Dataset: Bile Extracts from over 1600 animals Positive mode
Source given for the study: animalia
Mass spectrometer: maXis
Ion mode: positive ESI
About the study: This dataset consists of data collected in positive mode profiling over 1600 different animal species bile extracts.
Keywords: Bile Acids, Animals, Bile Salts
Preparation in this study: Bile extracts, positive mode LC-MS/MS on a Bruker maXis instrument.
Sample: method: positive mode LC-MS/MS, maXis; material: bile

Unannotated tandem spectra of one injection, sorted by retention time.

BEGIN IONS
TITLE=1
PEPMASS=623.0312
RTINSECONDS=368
623.030 95
558.021 35
541.009 14
540.007 100
477.988 37
475.994 24
457.982 8
455.987 19
415.975 17
413.978 15
393.970 30
353.959 6
352.938 5
351.961 7
331.951 10
289.942 11
269.936 5
184.072 19
END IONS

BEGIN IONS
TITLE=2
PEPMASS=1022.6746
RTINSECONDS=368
545.352 4
545.319 3
544.337 11
524.358 8
524.265 3
523.358 32
522.355 100
522.211 4
518.318 5
505.302 3
504.342 5
497.352 3
496.335 8
485.262 4
425.330 3
339.283 3
184.074 28
104.108 17
END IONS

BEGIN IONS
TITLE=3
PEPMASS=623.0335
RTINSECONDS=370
623.033 92
558.017 38
540.999 11
540.008 100
539.913 7
478.989 8
477.989 45
475.990 20
457.982 10
455.991 18
415.973 21
413.976 19
393.970 25
353.951 7
351.958 8
331.953 16
291.942 6
289.945 7
END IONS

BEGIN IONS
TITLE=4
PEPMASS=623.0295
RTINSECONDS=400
623.033 84
558.019 34
541.005 11
540.008 100
478.979 5
477.987 39
475.992 27
455.986 18
415.974 17
414.965 5
413.976 16
393.970 21
391.981 5
351.949 7
331.953 10
291.927 6
289.938 5
287.947 6
END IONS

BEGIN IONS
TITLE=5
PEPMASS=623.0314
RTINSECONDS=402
623.032 99
558.015 30
541.006 11
540.004 100
478.975 5
477.990 40
475.991 20
457.987 9
455.989 18
415.973 12
413.976 12
393.967 18
353.955 5
351.961 8
331.952 10
329.952 4
289.947 7
287.942 5
END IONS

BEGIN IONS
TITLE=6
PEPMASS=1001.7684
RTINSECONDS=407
561.382 3
401.334 3
387.358 7
386.347 8
385.343 36
371.352 5
370.353 23
369.350 100
257.227 4
243.213 8
217.196 4
215.176 5
203.177 9
189.158 3
175.145 3
161.132 5
149.129 4
141.019 3
END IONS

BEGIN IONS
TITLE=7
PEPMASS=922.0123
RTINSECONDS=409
922.015 100
789.985 6
626.347 4
625.380 8
565.965 4
544.347 5
473.259 3
461.178 4
459.240 4
339.291 3
301.168 4
301.129 11
190.120 3
185.078 4
184.077 16
158.963 4
151.143 4
135.965 4
END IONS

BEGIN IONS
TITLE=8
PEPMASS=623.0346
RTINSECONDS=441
623.032 92
559.031 6
558.014 31
541.011 12
540.007 100
477.992 41
475.996 21
457.981 7
455.985 21
415.973 15
413.979 14
393.966 27
353.952 7
351.956 7
349.966 7
333.953 6
331.948 10
289.942 7
END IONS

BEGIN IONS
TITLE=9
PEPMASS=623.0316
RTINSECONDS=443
623.031 89
558.013 29
541.012 13
540.003 100
478.982 8
477.990 38
475.993 23
457.979 7
455.988 23
415.971 22
413.981 14
395.951 7
393.971 21
351.959 12
331.955 10
329.963 7
289.939 7
269.936 7
END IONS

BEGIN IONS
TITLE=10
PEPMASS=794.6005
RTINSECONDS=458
794.603 14
792.576 3
737.517 7
736.525 10
735.533 28
733.519 4
614.525 2
613.515 5
612.517 2
611.529 4
611.470 3
591.533 3
590.557 3
589.550 10
186.079 9
185.075 15
184.072 100
146.981 29
END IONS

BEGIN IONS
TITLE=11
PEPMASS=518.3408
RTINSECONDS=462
518.343 100
516.375 5
506.329 4
460.262 7
459.252 33
457.226 10
447.285 13
337.226 4
314.270 4
313.270 5
308.186 4
298.214 4
217.115 4
184.076 24
177.112 5
146.968 7
133.082 4
104.106 8
END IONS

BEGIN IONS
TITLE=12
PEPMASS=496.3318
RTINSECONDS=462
496.327 100
494.572 4
494.305 3
478.323 4
478.288 4
381.291 5
377.182 4
375.203 6
367.798 3
313.282 6
313.242 3
184.073 68
184.016 4
177.113 3
154.999 3
140.058 3
124.074 3
104.107 11
END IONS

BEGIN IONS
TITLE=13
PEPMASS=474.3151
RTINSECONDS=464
472.429 76
472.291 75
471.391 62
377.219 62
336.295 100
276.163 63
188.102 63
END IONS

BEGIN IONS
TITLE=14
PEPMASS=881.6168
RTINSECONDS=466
881.620 100
812.586 4
811.614 3
811.569 5
810.590 13
752.505 4
751.518 5
723.497 3
628.532 6
628.492 2
627.516 7
627.475 3
627.448 2
467.248 3
459.248 3
327.225 3
147.977 3
146.985 12
END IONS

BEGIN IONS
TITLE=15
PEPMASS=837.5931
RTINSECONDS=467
837.591 24
652.531 2
651.527 3
185.076 5
184.073 100
146.981 6
END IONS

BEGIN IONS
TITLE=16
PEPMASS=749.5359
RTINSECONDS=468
749.537 100
607.553 1
606.555 4
605.546 4
185.074 6
184.073 53
END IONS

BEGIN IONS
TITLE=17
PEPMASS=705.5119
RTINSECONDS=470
705.512 100
703.431 1
647.454 1
603.547 1
563.547 1
531.430 1
506.355 1
395.181 1
353.135 1
327.219 1
185.069 1
184.074 11
179.114 1
121.069 1
END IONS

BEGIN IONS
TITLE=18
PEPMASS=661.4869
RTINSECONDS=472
661.483 100
657.418 2
463.129 2
448.389 2
313.270 2
291.144 3
256.900 2
241.002 2
218.086 3
184.073 4
182.092 2
135.114 2
115.071 2
END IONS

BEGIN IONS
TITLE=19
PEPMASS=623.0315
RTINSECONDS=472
623.031 88
619.475 6
557.999 22
541.007 11
540.007 100
478.990 7
477.988 37
475.991 21
457.987 7
455.991 21
415.966 16
413.976 16
393.969 20
353.960 5
351.961 9
331.948 15
289.944 13
287.944 10
END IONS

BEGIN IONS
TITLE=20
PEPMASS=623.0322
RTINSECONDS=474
623.030 90
558.017 32
541.008 11
540.007 100
477.989 51
475.991 35
457.987 7
455.987 21
415.975 17
414.954 7
413.973 20
393.966 21
373.979 10
353.955 7
351.962 14
331.953 12
289.946 7
204.973 7
END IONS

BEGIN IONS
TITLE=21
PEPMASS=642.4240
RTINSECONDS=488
642.425 100
640.640 4
640.461 7
640.428 5
639.445 15
639.361 5
639.318 4
377.213 4
356.257 6
355.259 15
355.145 4
335.218 5
301.148 4
284.266 5
283.259 9
252.262 4
133.081 4
121.104 4
END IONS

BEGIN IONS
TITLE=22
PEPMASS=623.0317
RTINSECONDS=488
623.034 100
621.414 10
620.911 18
620.409 26
559.021 6
558.012 31
541.020 10
540.006 90
478.980 8
477.990 42
475.997 22
455.982 20
415.974 11
413.977 15
393.972 19
353.956 7
331.957 8
289.936 6
END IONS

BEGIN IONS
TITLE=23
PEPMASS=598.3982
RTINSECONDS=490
598.398 100
596.494 2
595.527 1
595.407 1
560.313 2
501.283 1
421.243 1
342.140 1
333.199 1
319.125 1
299.064 1
200.955 2
192.922 2
177.112 1
170.189 1
166.089 1
135.105 2
133.083 2
END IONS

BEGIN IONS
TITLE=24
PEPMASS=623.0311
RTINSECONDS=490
623.031 100
620.905 16
620.403 11
558.021 38
541.008 13
540.008 89
477.989 38
475.991 22
457.981 10
455.993 14
415.976 14
413.971 13
393.966 26
373.964 8
351.959 11
331.952 8
289.944 9
287.941 9
END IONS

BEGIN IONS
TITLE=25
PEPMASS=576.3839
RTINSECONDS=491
576.383 100
574.426 1
573.522 1
377.207 1
177.109 1
144.078 1
133.083 1
END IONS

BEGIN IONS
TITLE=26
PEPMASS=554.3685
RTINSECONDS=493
554.369 100
551.631 1
210.116 1
177.105 1
133.086 1
97.100 1
END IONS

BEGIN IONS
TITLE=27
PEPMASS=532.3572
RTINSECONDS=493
532.356 100
525.278 1
177.115 1
133.082 1
END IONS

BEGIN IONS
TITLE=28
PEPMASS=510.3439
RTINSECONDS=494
510.343 100
377.211 1
END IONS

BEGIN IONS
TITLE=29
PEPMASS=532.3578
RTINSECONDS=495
532.358 100
530.358 3
529.404 2
529.371 3
453.402 2
390.286 2
364.334 3
364.299 2
333.182 3
221.130 2
200.952 4
199.245 2
181.084 2
177.111 3
175.092 2
140.068 3
134.091 2
130.059 2
END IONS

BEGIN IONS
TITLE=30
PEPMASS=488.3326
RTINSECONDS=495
488.329 100
486.502 1
486.394 1
485.090 1
481.265 1
438.213 1
437.184 1
353.129 1
229.000 1
216.918 1
188.100 1
177.090 1
144.089 1
133.088 1
133.071 1
END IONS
